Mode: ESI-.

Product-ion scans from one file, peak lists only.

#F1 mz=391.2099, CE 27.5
                  m/e RelativeIntensity [%]
-------------------------------------------
               59.012                    17
               97.028                    14
              137.096                     7
              151.076                     4
              165.128                     7
              171.102                     5
              193.084                     4
              207.099                     8
              247.206                     6
              248.102                     5
              291.197                    44
              292.200                     4
              309.207                    68
              310.211                     7
              313.142                     4
              313.177                    22
              331.189                   100
              332.193                    12

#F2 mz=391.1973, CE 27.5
                  m/e RelativeIntensity [%]
-------------------------------------------
               59.013                   100
               71.013                     6
               85.028                     8
               89.023                     4
               95.013                     5
              101.023                     6
              107.013                     5
              123.008                    10
              125.023                    15
              151.003                     5
              166.998                     6
              169.013                    20
              229.050                    21
              243.123                     5
              300.998                    10
              316.032                     4
              331.176                     8
              391.199                    10

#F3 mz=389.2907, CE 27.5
                  m/e RelativeIntensity [%]
-------------------------------------------
               50.997                     4
               59.012                   100
               62.082                     3
              109.082                     6
              223.066                     4
              239.016                     4
              296.880                     5
              322.311                     4

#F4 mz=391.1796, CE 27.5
                  m/e RelativeIntensity [%]
-------------------------------------------
               59.012                     9
               79.956                    26
               95.951                     3
               96.959                   100
              193.053                     3
              211.133                     4
              217.002                     7
              293.213                     4
              311.223                     4
              391.179                    56

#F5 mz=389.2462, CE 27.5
                  m/e RelativeIntensity [%]
-------------------------------------------
               59.012                    51
               66.094                    22
               69.991                   100
               71.966                    20
               79.956                    23
               80.964                    61
              128.871                    19
              225.009                    27
              238.073                    22
              255.232                    28
              263.848                    23

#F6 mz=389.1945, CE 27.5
                  m/e RelativeIntensity [%]
-------------------------------------------
               59.013                    59
               75.007                    24
               83.013                    12
              125.096                    20
              137.096                    13
              163.112                    20
              165.128                    18
              185.118                    15
              191.144                    20
              207.102                    14
              209.118                    86
              231.100                    50
              245.191                    36
              289.181                   100
              291.197                    52
              307.192                    62
              329.175                    15
              389.198                    12

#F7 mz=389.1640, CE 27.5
                  m/e RelativeIntensity [%]
-------------------------------------------
               79.956                    42
               80.964                     4
               95.951                    10
               96.959                   100
               97.028                     6
              191.037                     4
              389.164                    56

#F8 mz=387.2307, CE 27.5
                  m/e RelativeIntensity [%]
-------------------------------------------
               59.013                   100
               71.013                    27
               78.958                    17
               79.956                    21
               80.964                    25
               89.023                    20
               96.959                    16
              101.024                    22
              112.936                    26
              141.016                    27
              152.994                    14
              170.032                    15
              204.115                    18
              255.232                    22
              268.121                    14
              271.207                    25
              315.195                    37
              369.241                    22

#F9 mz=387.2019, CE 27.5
                  m/e RelativeIntensity [%]
-------------------------------------------
               59.012                    70
               71.013                    99
               73.028                    23
               83.013                    11
               85.028                    36
               87.008                    11
               89.023                    44
               95.012                     7
               99.007                     9
              101.023                    71
              113.023                    35
              119.034                    21
              137.042                    15
              159.029                     7
              161.045                    26
              166.050                    33
              225.149                    15
              387.201                   100

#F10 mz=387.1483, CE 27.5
                  m/e RelativeIntensity [%]
-------------------------------------------
               59.013                     5
               69.932                     3
               71.049                     3
               79.956                    55
               80.964                    47
               96.959                    32
              109.065                     7
              111.044                     3
              127.075                     2
              167.107                     2
              195.138                     2
              245.190                     5
              287.165                     3
              289.181                    48
              290.184                     5
              305.175                     2
              307.192                     8
              387.148                   100

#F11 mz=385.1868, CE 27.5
                  m/e RelativeIntensity [%]
-------------------------------------------
               55.018                     6
               57.033                     6
               59.012                    23
               71.012                   100
               73.028                    32
               83.013                    11
               85.028                    46
               87.008                     4
               89.023                    10
               95.013                     8
               99.008                    14
              101.023                    54
              113.023                    41
              143.034                     4
              159.029                    11
              161.045                    44
              179.144                    14
              385.186                    20

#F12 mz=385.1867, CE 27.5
                  m/e RelativeIntensity [%]
-------------------------------------------
               59.013                    98
               71.013                    93
               72.992                     8
               73.028                    13
               85.028                    21
               87.007                    17
               89.023                   100
              101.023                    64
              113.023                    39
              119.034                    47
              161.044                    15
              187.112                    34
              204.115                    12
              205.050                     9
              205.123                    43
              223.060                    12
              233.117                    25
              277.144                    10

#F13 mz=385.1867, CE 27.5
                  m/e RelativeIntensity [%]
-------------------------------------------
               59.012                   100
               71.012                    94
               73.028                    12
               85.028                    26
               87.007                    12
               89.023                    87
              101.023                    60
              113.023                    40
              119.034                    41
              143.034                     8
              161.045                    14
              179.055                    11
              187.112                    38
              190.099                     8
              204.115                    13
              205.123                    39
              233.118                    23
              277.145                     9

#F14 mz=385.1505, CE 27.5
                  m/e RelativeIntensity [%]
-------------------------------------------
               59.013                    27
               71.012                    20
               85.028                     8
               89.023                    14
               96.959                     4
              101.023                     8
              113.023                     9
              119.034                     5
              135.117                    14
              161.096                     5
              179.107                    96
              180.110                     5
              190.026                     4
              203.108                     3
              205.050                     3
              205.087                     4
              223.097                   100
              224.101                     7

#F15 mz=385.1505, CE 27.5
                  m/e RelativeIntensity [%]
-------------------------------------------
               59.013                    27
               71.012                    20
               85.028                     8
               89.023                    14
               96.959                     4
              101.023                     8
              113.023                     9
              119.034                     5
              135.117                    14
              161.096                     5
              179.107                    96
              180.110                     5
              190.026                     4
              203.108                     3
              205.050                     3
              205.087                     4
              223.097                   100
              224.101                     7

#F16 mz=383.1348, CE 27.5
                  m/e RelativeIntensity [%]
-------------------------------------------
               93.033                    55
              137.023                   100
              138.027                     4

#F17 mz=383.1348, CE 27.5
                  m/e RelativeIntensity [%]
-------------------------------------------
               59.012                   100
               71.012                    15
               85.028                     5
              101.023                     7
              113.023                     6
              161.045                    16
              161.060                    18
              307.046                     4
              316.021                     3
              317.030                     5

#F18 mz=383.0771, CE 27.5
                  m/e RelativeIntensity [%]
-------------------------------------------
               59.013                     9
              121.028                   100
              181.066                     4
              191.034                    10
              225.055                     8
              251.072                     5
              285.057                     3
              295.061                    11
              311.092                    13
              313.072                    17
              339.087                    16
              383.076                    20

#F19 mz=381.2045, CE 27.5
                  m/e RelativeIntensity [%]
-------------------------------------------
               59.013                     5
              217.003                     3
              299.201                   100
              300.205                    11
              381.204                    23

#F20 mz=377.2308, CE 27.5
                  m/e RelativeIntensity [%]
-------------------------------------------
               59.012                    19
               95.049                     8
              195.138                    18
              277.218                    16
              278.113                     6
              295.228                   100
              296.231                    11
              317.210                    43
              318.214                     5
              361.200                     5

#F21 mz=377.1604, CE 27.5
                  m/e RelativeIntensity [%]
-------------------------------------------
              121.028                     9
              122.037                     4
              149.023                   100
              150.032                    27
              164.047                    18
              165.055                    27
              167.070                     7
              195.066                    12
              314.116                    32
              315.120                     3
              329.139                    84
              330.143                    10

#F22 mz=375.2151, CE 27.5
                  m/e RelativeIntensity [%]
-------------------------------------------
               59.012                    74
               71.049                     5
              174.992                     8
              217.002                    31
              223.170                     5
              235.170                    32
              236.173                     3
              275.201                    37
              276.205                     4
              293.212                   100
              294.216                     9
              359.010                     9
              375.215                    35

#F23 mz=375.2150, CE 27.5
                  m/e RelativeIntensity [%]
-------------------------------------------
               59.012                    27
               69.911                     4
               95.049                    32
               99.924                     4
              195.138                    10
              217.002                     8
              223.133                     9
              246.123                    14
              275.201                     6
              278.113                    79
              279.117                     6
              293.212                   100
              294.215                    10
              315.194                    18
              338.122                     9
              375.215                     4

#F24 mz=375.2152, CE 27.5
                  m/e RelativeIntensity [%]
-------------------------------------------
               59.012                    58
               95.049                     5
              121.101                    32
              171.102                    64
              172.105                     4
              174.992                     4
              217.002                    17
              231.211                     5
              275.201                   100
              276.204                    10
              278.114                    11
              293.212                    84
              294.215                     9
              315.194                    48
              316.198                     5
              359.184                     8
              375.211                    32

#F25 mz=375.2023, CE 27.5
                  m/e RelativeIntensity [%]
-------------------------------------------
               59.013                    11
               71.013                    10
               73.028                     3
               83.013                     2
               85.028                     4
               89.023                     2
              101.023                     6
              113.023                     2
              151.002                     2
              168.006                     2
              213.149                    26
              214.153                     1
              271.025                     2
              299.049                     3
              300.027                     2
              301.035                     2
              357.192                     2
              375.202                   100

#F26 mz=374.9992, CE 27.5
                  m/e RelativeIntensity [%]
-------------------------------------------
               59.012                    15
               71.013                     9
              187.038                    11
              203.034                    24
              215.034                     8
              231.029                    17
              259.025                    30
              287.020                   100
              288.023                    12
              331.008                    52

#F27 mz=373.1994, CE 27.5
                  m/e RelativeIntensity [%]
-------------------------------------------
               59.012                    27
              171.102                   100
              172.106                     5
              291.197                    34
              373.199                    18

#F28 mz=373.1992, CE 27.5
                  m/e RelativeIntensity [%]
-------------------------------------------
               59.013                    19
               69.928                     5
              121.101                    15
              125.096                     8
              185.118                    12
              197.118                     4
              207.100                     4
              245.190                     7
              291.196                    69
              292.200                     8
              313.178                   100
              314.182                    11

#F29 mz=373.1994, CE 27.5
                  m/e RelativeIntensity [%]
-------------------------------------------
               59.013                    13
              165.128                    23
              244.108                     5
              247.207                    11
              273.186                     6
              291.197                   100
              292.200                     9
              313.179                    13
              373.199                    12

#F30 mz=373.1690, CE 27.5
                  m/e RelativeIntensity [%]
-------------------------------------------
               63.961                    46
               79.956                   100
               80.964                    17
               96.959                     7
              132.996                     4
              173.063                     4
              183.138                    15
              189.058                    18
              201.112                     4
              263.095                     3
              291.197                     3
              293.212                    26
              355.158                     6
              373.169                    38
